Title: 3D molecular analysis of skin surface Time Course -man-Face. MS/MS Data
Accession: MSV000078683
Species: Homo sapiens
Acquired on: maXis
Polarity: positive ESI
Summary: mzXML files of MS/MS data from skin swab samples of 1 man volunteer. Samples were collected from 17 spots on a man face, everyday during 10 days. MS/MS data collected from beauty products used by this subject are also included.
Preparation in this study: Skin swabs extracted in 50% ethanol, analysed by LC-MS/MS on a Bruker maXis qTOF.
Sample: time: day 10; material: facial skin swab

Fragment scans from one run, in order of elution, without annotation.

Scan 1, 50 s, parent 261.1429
261.140,100 | 243.136,88 | 132.101,59 | 197.124,42 | 143.875,42 | 166.995,41 | 93.077,33 | 244.117,33 | 245.139,29 | 133.112,27 | 169.082,27 | 198.112,26 | 220.125,24 | 242.163,24

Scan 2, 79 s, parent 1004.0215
943.976,100 | 894.962,44 | 501.876,41 | 734.721,41 | 753.478,37 | 902.013,34 | 686.891,33 | 694.371,33 | 825.441,31 | 945.004,30 | 937.284,29 | 943.907,28 | 735.033,28 | 544.919,27

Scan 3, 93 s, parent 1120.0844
205.095,100 | 188.069,77 | 943.990,42 | 922.005,30 | 942.329,30 | 650.943,29 | 898.949,26 | 203.056,25 | 954.281,25 | 200.095,23 | 898.543,23 | 154.061,23 | 896.998,22 | 1112.384,22

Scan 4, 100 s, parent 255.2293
232.997,100 | 237.220,61 | 181.942,58 | 201.177,57 | 121.104,56 | 149.131,55 | 107.085,54 | 135.115,49 | 235.174,45 | 253.115,42 | 243.108,41 | 120.081,40 | 109.041,39 | 253.090,39

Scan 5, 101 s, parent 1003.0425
943.978,100 | 560.264,63 | 852.815,48 | 850.747,46 | 927.754,41 | 945.546,40 | 944.998,39 | 477.531,35 | 738.064,35 | 833.391,35 | 746.093,34 | 256.769,33 | 476.970,33 | 846.572,33

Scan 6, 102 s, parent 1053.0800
943.996,100 | 129.072,51 | 788.367,49 | 608.958,37 | 249.056,32 | 1010.069,32 | 925.100,32 | 926.166,32 | 945.986,31 | 585.674,30 | 790.016,30 | 796.086,30 | 851.036,30 | 821.255,28

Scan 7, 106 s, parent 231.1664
229.153,100 | 183.113,57 | 185.173,49 | 133.094,44 | 118.083,42 | 184.102,41 | 211.208,39 | 231.168,38 | 206.940,36 | 209.183,36 | 212.959,36 | 116.066,34 | 165.960,32 | 211.101,29

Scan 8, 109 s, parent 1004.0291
943.989,100 | 304.106,43 | 841.507,43 | 944.986,40 | 934.015,36 | 386.871,34 | 953.956,33 | 546.770,32 | 617.688,32 | 684.952,32 | 613.308,30 | 236.026,29 | 551.050,26 | 840.427,26

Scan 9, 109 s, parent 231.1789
183.111,100 | 229.154,69 | 99.958,47 | 116.076,44 | 184.123,37 | 192.986,36 | 145.124,28 | 118.087,26 | 132.122,26 | 203.170,26 | 93.067,21 | 229.281,16 | 227.762,14

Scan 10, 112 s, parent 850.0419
850.050,100 | 564.006,45 | 411.959,43 | 624.184,42 | 319.935,41 | 656.868,40 | 681.866,40 | 807.998,40 | 565.955,38 | 523.957,35 | 684.999,34 | 594.997,33 | 464.417,32 | 809.021,31

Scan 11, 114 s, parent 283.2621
243.225,100 | 103.081,66 | 239.189,66 | 137.126,63 | 235.104,49 | 267.070,46 | 257.248,44 | 266.066,44 | 212.866,43 | 281.025,43 | 241.958,40 | 265.180,40 | 191.184,39 | 223.201,39

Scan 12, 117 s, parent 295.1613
120.080,100 | 257.247,32 | 274.768,31 | 182.093,29 | 103.054,28 | 186.076,27 | 237.107,26 | 182.867,24 | 293.182,24 | 158.964,23 | 256.231,23 | 235.153,21 | 209.108,21 | 252.106,21
